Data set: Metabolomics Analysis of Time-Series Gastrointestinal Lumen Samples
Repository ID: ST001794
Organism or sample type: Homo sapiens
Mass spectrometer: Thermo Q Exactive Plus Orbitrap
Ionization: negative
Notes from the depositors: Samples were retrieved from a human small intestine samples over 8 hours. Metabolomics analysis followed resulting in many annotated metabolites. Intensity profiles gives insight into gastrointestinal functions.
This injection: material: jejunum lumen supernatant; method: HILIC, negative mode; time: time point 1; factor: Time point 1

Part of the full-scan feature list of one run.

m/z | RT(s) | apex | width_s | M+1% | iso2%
117.9173 | 180 | 6.4e4 | 104 | - | -
213.8783 | 181 | 1.4e5 | 93 | - | -
165.0400 | 181 | 5.0e4 | 12 | - | -
101.9320 | 181 | 4.5e5 | 2 | - | -
350.0712 | 181 | 8.4e4 | 17 | 18 | -
160.8402 | 181 | 2.4e5 | 89 | - | -
92.9263 | 181 | 2.1e5 | 4 | - | -
140.9814 | 181 | 5.3e4 | 19 | - | -
65.0129 | 182 | 2.6e5 | 3 | - | -
112.9839 | 183 | 4.8e5 | 3 | - | -
133.9899 | 183 | 2.1e5 | 2 | - | -
132.8660 | 183 | 4.8e5 | 1 | - | -
101.9320 | 183 | 3.8e5 | 1 | - | -
75.0071 | 183 | 7.9e4 | 5 | - | -
124.0386 | 183 | 7.0e4 | 5 | - | -
84.0074 | 184 | 2.1e5 | 3 | - | -
65.0129 | 184 | 2.8e5 | 3 | - | -
251.0570 | 184 | 8.3e4 | 5 | - | -
133.9899 | 185 | 2.5e5 | 5 | - | -
92.9263 | 185 | 2.0e5 | 3 | - | -
241.0278 | 185 | 1.0e5 | 5 | - | -
102.9551 | 185 | 9.2e4 | 3 | - | -
134.8928 | 185 | 1.7e5 | 4 | - | -
205.0510 | 185 | 1.4e5 | 4 | - | -
71.0122 | 185 | 6.8e4 | 13 | - | -
96.9583 | 186 | 1.1e5 | 2 | - | -
132.8661 | 187 | 4.6e5 | 2 | - | -
71.0121 | 187 | 6.0e4 | 3 | - | -
287.0759 | 187 | 2.4e5 | 32 | 15 | -
135.0088 | 187 | 9.1e4 | 29 | - | -
102.9551 | 187 | 8.3e4 | 4 | - | -
101.9320 | 187 | 3.7e5 | 3 | - | -
65.0129 | 187 | 2.1e5 | 3 | 2 | -
87.0070 | 187 | 1.1e5 | 1 | - | -
119.9452 | 187 | 8.8e4 | 14 | - | -
134.8928 | 188 | 1.5e5 | 1 | - | -
100.9341 | 188 | 5.7e4 | 2 | - | -
112.9838 | 188 | 4.5e5 | 1 | - | -
101.9320 | 189 | 3.7e5 | 3 | - | -
105.0155 | 189 | 8.7e4 | 11 | - | -
112.9839 | 190 | 4.3e5 | 4 | - | -
84.0074 | 190 | 1.8e5 | 1 | - | -
105.0159 | 190 | 6.0e4 | 2 | - | -
84.0074 | 190 | 1.7e5 | 3 | 5 | -
96.9584 | 190 | 1.2e5 | 3 | - | -
132.8661 | 190 | 4.5e5 | 3 | - | -
65.0129 | 190 | 2.4e5 | 5 | - | -
134.8929 | 191 | 1.5e5 | 3 | - | -
143.0331 | 191 | 6.7e4 | 24 | - | -
92.9263 | 191 | 2.0e5 | 1 | - | -
101.9320 | 191 | 3.7e5 | 4 | - | -
84.0074 | 192 | 1.5e5 | 2 | - | -
75.0071 | 192 | 8.2e4 | 5 | - | -
132.8661 | 193 | 4.5e5 | 2 | - | -
92.9263 | 193 | 1.8e5 | 2 | - | -
112.9839 | 193 | 4.7e5 | 3 | - | -
102.9551 | 194 | 8.3e4 | 4 | - | -
105.0155 | 194 | 6.8e4 | 14 | - | -
140.9842 | 195 | 1.0e5 | 2 | - | -
75.0071 | 195 | 8.1e4 | 1 | - | -
92.9263 | 195 | 2.0e5 | 4 | - | -
132.8661 | 195 | 4.4e5 | 1 | - | -
116.0237 | 195 | 1.2e5 | 3 | - | -
87.0071 | 196 | 1.1e5 | 9 | - | -
102.9551 | 196 | 8.7e4 | 2 | - | -
101.9320 | 196 | 3.6e5 | 3 | - | -
71.0122 | 196 | 6.5e4 | 10 | - | -
65.0129 | 197 | 2.5e5 | 1 | - | -
94.9234 | 197 | 1.4e5 | 13 | - | -
119.9452 | 197 | 9.3e4 | 9 | - | -
89.0228 | 197 | 3.2e5 | 2 | - | -
134.8929 | 197 | 1.4e5 | 8 | - | -
132.8661 | 198 | 4.5e5 | 3 | - | -
92.9263 | 198 | 1.7e5 | 3 | - | -
101.9320 | 198 | 3.5e5 | 2 | - | -
112.9839 | 199 | 4.9e5 | 6 | - | -
65.0129 | 199 | 3.0e5 | 7 | - | -
84.0074 | 199 | 1.4e5 | 1 | - | -
87.0071 | 199 | 1.1e5 | 10 | - | -
71.0122 | 199 | 5.7e4 | 2 | - | -
132.8661 | 200 | 4.2e5 | 1 | - | -
84.0074 | 200 | 1.9e5 | 1 | - | -
89.0228 | 200 | 4.1e5 | 1 | - | -
132.8661 | 201 | 4.4e5 | 2 | - | -
96.9584 | 201 | 1.2e5 | 7 | - | -
84.0074 | 201 | 2.0e5 | 6 | - | -
101.9320 | 201 | 3.4e5 | 1 | - | -
240.1377 | 201 | 2.6e5 | 7 | - | -
231.0609 | 201 | 1.3e5 | 5 | - | -
71.0122 | 201 | 6.7e4 | 11 | - | -
112.9839 | 202 | 4.8e5 | 2 | - | -
221.0320 | 202 | 1.2e5 | 6 | - | -
185.0551 | 202 | 6.2e4 | 6 | - | -
165.0401 | 202 | 1.8e5 | 9 | - | -
162.9293 | 202 | 5.1e4 | 93 | - | -
112.9839 | 203 | 4.6e5 | 2 | - | -
119.9058 | 203 | 8.3e4 | 26 | - | -
101.9320 | 203 | 3.4e5 | 2 | - | -
132.8661 | 203 | 4.7e5 | 2 | - | -
94.9233 | 203 | 1.1e5 | 2 | - | -
92.9263 | 205 | 1.5e5 | 2 | - | -
112.9839 | 205 | 4.7e5 | 4 | 3 | -
92.9263 | 206 | 1.6e5 | 1 | - | -
94.9233 | 206 | 1.1e5 | 2 | - | -
132.8661 | 206 | 4.5e5 | 2 | - | -
102.9551 | 206 | 8.8e4 | 5 | - | -
89.0227 | 207 | 4.2e5 | 6 | - | -
132.8661 | 207 | 4.6e5 | 1 | - | -
101.9320 | 207 | 3.6e5 | 3 | - | -
223.0445 | 207 | 4.5e5 | 6 | 10 | -
92.9263 | 207 | 1.8e5 | 2 | - | -
240.0347 | 207 | 1.4e5 | 6 | 9 | -
203.0353 | 207 | 1.4e5 | 5 | 7 | 29
99.0070 | 207 | 1.2e5 | 7 | - | -
65.0129 | 208 | 3.0e5 | 8 | - | -
159.0282 | 208 | 1.8e5 | 6 | - | -
214.0190 | 209 | 1.4e5 | 6 | - | -
85.0278 | 209 | 2.5e5 | 7 | - | -
101.9320 | 210 | 4.5e5 | 3 | - | -
112.9839 | 211 | 5.1e5 | 9 | - | -
219.0667 | 211 | 1.1e5 | 6 | - | -
273.0542 | 211 | 6.9e4 | 5 | - | -
299.0524 | 211 | 5.3e4 | 6 | - | -
134.8929 | 211 | 2.2e5 | 6 | - | -
92.9263 | 211 | 1.9e5 | 4 | - | -
309.0813 | 211 | 1.4e5 | 5 | - | -
297.0440 | 211 | 6.9e4 | 6 | - | -
84.0074 | 211 | 2.0e5 | 1 | - | -
102.9551 | 211 | 8.7e4 | 6 | - | -
173.0438 | 211 | 5.5e4 | 6 | - | -
113.0226 | 212 | 2.1e5 | 5 | - | -
96.9584 | 212 | 1.3e5 | 6 | - | -
101.9320 | 212 | 4.2e5 | 2 | - | -
313.0680 | 212 | 8.1e4 | 6 | 16 | 43
221.0620 | 212 | 8.0e4 | 5 | - | -
323.0968 | 213 | 1.6e5 | 5 | 14 | -
132.8661 | 213 | 4.9e5 | 6 | - | -
101.9321 | 213 | 4.0e5 | 1 | - | -
92.9263 | 213 | 2.0e5 | 2 | - | -
134.8931 | 213 | 1.8e5 | 1 | - | -
243.0263 | 213 | 1.1e5 | 14 | - | -
89.0227 | 214 | 4.8e5 | 12 | - | -
75.0071 | 214 | 8.5e4 | 24 | - | -
132.8661 | 214 | 4.4e5 | 2 | - | -
102.9551 | 214 | 8.0e4 | 1 | - | -
135.0088 | 214 | 6.2e4 | 3 | - | -
65.0129 | 215 | 3.1e5 | 4 | - | -
94.9235 | 215 | 1.0e5 | 2 | - | -
333.0812 | 215 | 4.6e5 | 11 | 15 | -
92.9263 | 215 | 2.1e5 | 2 | - | -
134.8929 | 215 | 1.7e5 | 5 | - | -
140.9843 | 215 | 1.2e5 | 28 | - | -
102.9551 | 215 | 8.9e4 | 1 | - | -
92.9263 | 217 | 2.1e5 | 4 | - | -
84.0074 | 217 | 1.8e5 | 2 | - | -
132.8661 | 217 | 4.4e5 | 3 | - | -
96.9584 | 217 | 1.2e5 | 4 | - | -
102.9551 | 218 | 8.5e4 | 3 | - | -
112.9839 | 218 | 4.6e5 | 5 | - | -
87.0071 | 219 | 9.8e4 | 14 | - | -
116.9191 | 220 | 2.0e5 | 5 | - | -
75.0071 | 220 | 8.3e4 | 3 | - | -
135.0088 | 221 | 6.0e4 | 7 | - | -
101.9320 | 221 | 3.6e5 | 3 | - | -
132.8661 | 221 | 4.5e5 | 3 | - | -
102.9551 | 221 | 7.3e4 | 1 | - | -
134.8929 | 221 | 1.5e5 | 4 | - | -
116.0237 | 221 | 1.2e5 | 20 | - | -
112.9839 | 222 | 4.4e5 | 2 | - | -
96.9584 | 222 | 1.3e5 | 4 | - | -
65.0129 | 222 | 2.6e5 | 7 | 4 | -
101.9320 | 222 | 3.7e5 | 1 | - | -
92.9263 | 222 | 2.1e5 | 3 | - | -
87.0071 | 223 | 9.5e4 | 6 | - | -
75.0071 | 223 | 8.3e4 | 2 | - | -
102.9551 | 223 | 8.0e4 | 2 | - | -
132.8661 | 223 | 4.3e5 | 1 | - | -
84.0074 | 223 | 2.0e5 | 4 | - | -
179.0333 | 223 | 6.5e4 | 14 | - | -
159.0646 | 224 | 8.2e4 | 5 | - | -
102.9551 | 224 | 7.4e4 | 1 | - | -
112.9839 | 224 | 4.3e5 | 1 | - | -
92.9263 | 224 | 2.1e5 | 1 | - | -
134.8929 | 224 | 1.6e5 | 5 | - | -
96.9584 | 224 | 9.8e4 | 3 | - | -
101.9320 | 224 | 3.4e5 | 2 | - | -
112.9839 | 225 | 4.4e5 | 2 | - | -
132.8661 | 225 | 4.4e5 | 2 | - | -
101.9320 | 225 | 3.7e5 | 2 | - | -
65.0129 | 225 | 2.5e5 | 3 | - | -
92.9263 | 225 | 2.1e5 | 2 | - | -
119.9452 | 225 | 8.9e4 | 23 | - | -
119.9058 | 225 | 7.5e4 | 13 | - | -
132.8661 | 226 | 4.2e5 | 1 | - | -
102.9551 | 226 | 9.0e4 | 3 | - | -
175.0231 | 226 | 6.4e4 | 16 | - | -
135.0088 | 226 | 5.3e4 | 3 | - | -
112.9839 | 226 | 4.5e5 | 2 | - | -
113.9245 | 226 | 9.0e4 | 15 | - | -
93.0441 | 227 | 9.0e4 | 6 | - | -
75.0071 | 227 | 8.0e4 | 7 | - | -
134.8929 | 227 | 1.6e5 | 3 | - | -
112.9839 | 227 | 4.5e5 | 1 | - | -
132.8661 | 227 | 4.4e5 | 1 | - | -
137.0339 | 227 | 4.2e5 | 6 | - | -
119.9452 | 227 | 8.9e4 | 34 | - | -
112.9839 | 228 | 4.2e5 | 1 | - | -
92.9263 | 229 | 2.1e5 | 3 | - | -
84.0074 | 229 | 1.9e5 | 2 | 3 | -
96.9584 | 229 | 1.3e5 | 4 | - | -
85.0027 | 229 | 1.0e5 | 53 | - | -
141.0184 | 229 | 5.2e4 | 19 | - | -
65.0129 | 229 | 3.0e5 | 2 | 3 | -
101.9320 | 229 | 3.7e5 | 3 | - | -
100.9341 | 229 | 5.4e4 | 1 | - | -
132.8661 | 229 | 4.3e5 | 3 | - | -
112.9839 | 230 | 4.5e5 | 1 | - | -
101.9320 | 230 | 3.6e5 | 1 | - | -
65.0129 | 230 | 2.6e5 | 1 | - | -
92.9263 | 230 | 2.2e5 | 1 | - | -
140.9843 | 230 | 1.1e5 | 9 | - | -
65.0129 | 231 | 2.5e5 | 1 | - | -
112.9838 | 231 | 4.5e5 | 1 | - | -
92.9263 | 231 | 2.2e5 | 2 | - | -
94.9234 | 231 | 1.6e5 | 31 | - | -
112.9839 | 232 | 4.3e5 | 2 | - | -
92.9263 | 232 | 2.1e5 | 1 | - | -
102.9551 | 232 | 8.3e4 | 4 | - | -
134.8929 | 232 | 1.6e5 | 4 | - | -
113.9245 | 233 | 9.1e4 | 3 | - | -
132.8661 | 233 | 4.3e5 | 2 | - | -
101.9320 | 233 | 3.7e5 | 3 | - | -
92.9263 | 233 | 2.1e5 | 2 | - | -
84.0074 | 233 | 1.5e5 | 1 | - | -
100.9342 | 234 | 5.1e4 | 1 | - | -
87.0071 | 234 | 9.0e4 | 8 | - | -
84.0074 | 235 | 1.9e5 | 2 | - | -
116.0237 | 235 | 1.2e5 | 6 | 9 | 8
96.9584 | 235 | 1.2e5 | 8 | - | -
140.9843 | 235 | 1.1e5 | 8 | - | -
112.9839 | 235 | 4.5e5 | 3 | - | -
132.8661 | 235 | 4.3e5 | 4 | - | -
101.9320 | 235 | 3.8e5 | 2 | - | -
225.0866 | 235 | 1.0e5 | 6 | - | -
119.9058 | 235 | 7.8e4 | 7 | - | -
92.9263 | 235 | 2.2e5 | 1 | - | -
65.0129 | 236 | 2.6e5 | 6 | - | -
100.9342 | 236 | 5.2e4 | 1 | - | -
92.9263 | 236 | 2.1e5 | 1 | - | -
134.8929 | 236 | 1.6e5 | 7 | - | -
135.0088 | 237 | 5.5e4 | 11 | - | -
112.9839 | 237 | 4.6e5 | 2 | - | -
87.0071 | 237 | 8.6e4 | 2 | - | -
92.9263 | 238 | 2.0e5 | 2 | - | -
101.9320 | 238 | 4.0e5 | 2 | - | -
98.9375 | 238 | 1.6e5 | 35 | - | -
132.8661 | 238 | 4.2e5 | 2 | - | -
84.0074 | 239 | 1.5e5 | 7 | - | -
102.9551 | 239 | 8.5e4 | 3 | - | -
89.0228 | 239 | 3.4e5 | 1 | - | -
116.9191 | 239 | 2.1e5 | 12 | 9 | -
113.9245 | 239 | 9.3e4 | 6 | - | -
92.9263 | 239 | 2.1e5 | 1 | - | -
132.8661 | 240 | 4.4e5 | 2 | - | -
160.8403 | 240 | 2.4e5 | 7 | - | -
96.9584 | 240 | 1.0e5 | 6 | - | -
102.9551 | 240 | 8.5e4 | 2 | - | -
101.9320 | 240 | 3.9e5 | 2 | - | -
122.0230 | 240 | 1.6e5 | 2 | - | -
65.0129 | 241 | 2.2e5 | 4 | - | -
119.9058 | 241 | 8.0e4 | 31 | - | -
92.9263 | 241 | 2.0e5 | 3 | - | -
87.0071 | 241 | 9.3e4 | 3 | - | -
112.9840 | 241 | 4.7e5 | 3 | - | -
117.0175 | 242 | 3.5e5 | 1 | - | -
102.9551 | 242 | 7.2e4 | 2 | - | -
132.8661 | 242 | 4.2e5 | 2 | - | -
325.1828 | 242 | 2.3e5 | 26 | - | -
89.0228 | 242 | 3.4e5 | 2 | - | -
113.9245 | 242 | 9.3e4 | 11 | - | -
112.9839 | 243 | 5.0e5 | 2 | - | -
101.9320 | 243 | 3.9e5 | 2 | - | -
311.1673 | 243 | 2.6e5 | 24 | - | -
134.8929 | 243 | 1.5e5 | 3 | - | -
92.9263 | 244 | 1.6e5 | 0 | - | -
122.0230 | 244 | 2.9e5 | 6 | - | -
92.9263 | 244 | 1.6e5 | 8 | - | -
99.0070 | 244 | 1.4e5 | 2 | - | -
101.9320 | 245 | 3.9e5 | 1 | - | -
96.9584 | 245 | 1.1e5 | 5 | - | -
132.8661 | 245 | 4.3e5 | 2 | - | -
153.8668 | 245 | 1.3e5 | 83 | - | -
89.0227 | 246 | 4.3e5 | 2 | - | -
112.9839 | 246 | 5.0e5 | 3 | - | -
134.8929 | 246 | 1.5e5 | 3 | - | -
155.8639 | 246 | 8.3e4 | 83 | - | -
65.0129 | 246 | 2.1e5 | 4 | - | -
99.0070 | 246 | 1.9e5 | 2 | - | -
185.0052 | 247 | 5.9e4 | 6 | - | -
132.8661 | 247 | 4.3e5 | 1 | - | -
101.9320 | 247 | 3.9e5 | 1 | - | -
174.9763 | 247 | 1.4e5 | 6 | - | -
216.9428 | 247 | 9.4e4 | 6 | - | -
89.0227 | 247 | 3.7e5 | 3 | - | -
89.0227 | 247 | 3.7e5 | 1 | - | -
73.0278 | 247 | 2.4e5 | 6 | 5 | -
199.9403 | 247 | 6.5e4 | 6 | - | -
323.0524 | 248 | 4.7e5 | 8 | 13 | 31
99.0071 | 248 | 2.0e5 | 3 | 5 | -
238.0820 | 248 | 1.1e5 | 10 | - | -
297.1516 | 248 | 1.1e5 | 19 | 21 | -
235.9171 | 248 | 9.9e4 | 5 | - | -
257.9461 | 248 | 8.5e4 | 5 | - | -
206.9138 | 248 | 7.8e4 | 7 | - | -
257.0266 | 248 | 5.8e4 | 4 | - | -
101.9320 | 248 | 3.8e5 | 2 | - | -
134.8929 | 248 | 1.6e5 | 2 | - | -
134.8932 | 249 | 1.5e5 | 1 | - | -
65.0129 | 249 | 2.7e5 | 2 | - | -
89.0227 | 249 | 3.9e5 | 1 | - | -
171.0394 | 249 | 1.9e5 | 6 | 8 | -
112.9839 | 250 | 5.1e5 | 4 | - | -
113.9245 | 250 | 7.5e4 | 2 | - | -
89.0227 | 250 | 4.2e5 | 1 | - | -
101.9320 | 251 | 3.5e5 | 4 | - | -
65.0129 | 251 | 2.3e5 | 3 | - | -
141.0288 | 251 | 6.6e4 | 6 | - | -
112.9841 | 251 | 4.7e5 | 1 | 3 | -
134.8929 | 252 | 1.4e5 | 7 | - | -
140.9844 | 252 | 1.1e5 | 19 | - | -
100.9592 | 252 | 6.3e4 | 32 | - | -
112.9839 | 252 | 5.1e5 | 2 | 3 | -
132.8661 | 252 | 4.6e5 | 3 | - | -
146.9368 | 252 | 2.3e5 | 114 | - | -
94.9234 | 253 | 1.1e5 | 1 | - | -
92.9263 | 253 | 1.6e5 | 4 | - | -
102.9551 | 253 | 6.7e4 | 11 | - | -
113.9245 | 253 | 7.6e4 | 16 | - | -
215.8753 | 254 | 6.0e4 | 93 | - | -
132.8661 | 254 | 4.6e5 | 2 | - | -
65.0129 | 255 | 2.5e5 | 3 | - | -
98.9375 | 255 | 1.3e5 | 3 | - | -
96.9584 | 255 | 9.8e4 | 6 | - | -
112.9841 | 255 | 4.8e5 | 1 | - | -
102.9551 | 255 | 7.4e4 | 3 | - | -
220.0271 | 255 | 7.3e4 | 7 | 11 | -
101.9320 | 256 | 2.9e5 | 3 | - | -
129.9951 | 256 | 1.1e5 | 7 | - | -
256.0040 | 256 | 5.4e4 | 8 | - | -
96.9584 | 256 | 1.1e5 | 3 | - | -
92.9263 | 256 | 1.6e5 | 3 | - | -
102.9470 | 256 | 9.2e4 | 116 | - | -
132.8661 | 257 | 5.1e5 | 2 | - | -
65.0129 | 257 | 2.5e5 | 2 | 3 | -
98.9374 | 257 | 1.1e5 | 1 | - | -
204.0499 | 257 | 6.6e4 | 8 | - | -
160.8403 | 258 | 3.7e5 | 18 | - | -
102.9551 | 258 | 8.1e4 | 1 | - | -
98.9374 | 258 | 1.1e5 | 1 | - | -
112.9839 | 258 | 5.0e5 | 1 | - | -
116.9191 | 258 | 1.4e5 | 12 | - | -
132.8661 | 259 | 5.2e5 | 1 | - | -
250.0556 | 259 | 1.5e5 | 5 | 25 | -
242.0238 | 259 | 5.3e4 | 5 | - | -
89.0228 | 259 | 4.2e5 | 2 | - | -
65.0129 | 259 | 2.0e5 | 3 | - | -
240.0267 | 259 | 1.6e5 | 5 | - | -
98.9375 | 259 | 1.1e5 | 3 | - | -
101.9322 | 259 | 2.8e5 | 1 | - | -
129.9346 | 259 | 9.2e4 | 35 | - | -
185.0206 | 259 | 5.1e4 | 6 | - | -
135.0088 | 260 | 6.9e4 | 11 | - | -
132.8661 | 260 | 5.4e5 | 2 | - | -
213.0156 | 261 | 1.7e5 | 6 | - | -
84.0074 | 261 | 1.5e5 | 6 | - | -
112.9839 | 262 | 5.1e5 | 3 | - | -
177.0388 | 262 | 2.0e5 | 6 | 7 | -
132.8661 | 262 | 5.3e5 | 1 | - | -
160.8403 | 262 | 4.0e5 | 2 | - | -
92.9263 | 262 | 1.5e5 | 5 | - | -
287.0760 | 262 | 1.4e5 | 8 | - | -
323.0524 | 262 | 5.1e5 | 11 | 15 | 33
199.8034 | 262 | 1.8e5 | 65 | - | -
96.9584 | 262 | 1.1e5 | 8 | - | -
102.9551 | 262 | 8.1e4 | 4 | - | -
317.8287 | 262 | 7.4e4 | 54 | - | -
350.0712 | 262 | 6.4e4 | 11 | - | -
92.0237 | 262 | 6.1e4 | 137 | - | -
65.0129 | 262 | 2.4e5 | 1 | - | -
98.9375 | 262 | 8.7e4 | 12 | - | -
248.9205 | 263 | 6.7e4 | 92 | - | -
94.9234 | 263 | 1.0e5 | 8 | - | -
197.8064 | 263 | 3.8e5 | 72 | - | -
195.8093 | 263 | 2.9e5 | 89 | - | -
84.0074 | 263 | 1.2e5 | 10 | - | -
219.8439 | 263 | 5.3e4 | 56 | - | -
112.9839 | 264 | 5.1e5 | 2 | - | -
101.9322 | 265 | 2.1e5 | 2 | - | -
102.9470 | 265 | 1.1e5 | 7 | - | -
140.9844 | 265 | 1.3e5 | 13 | - | -
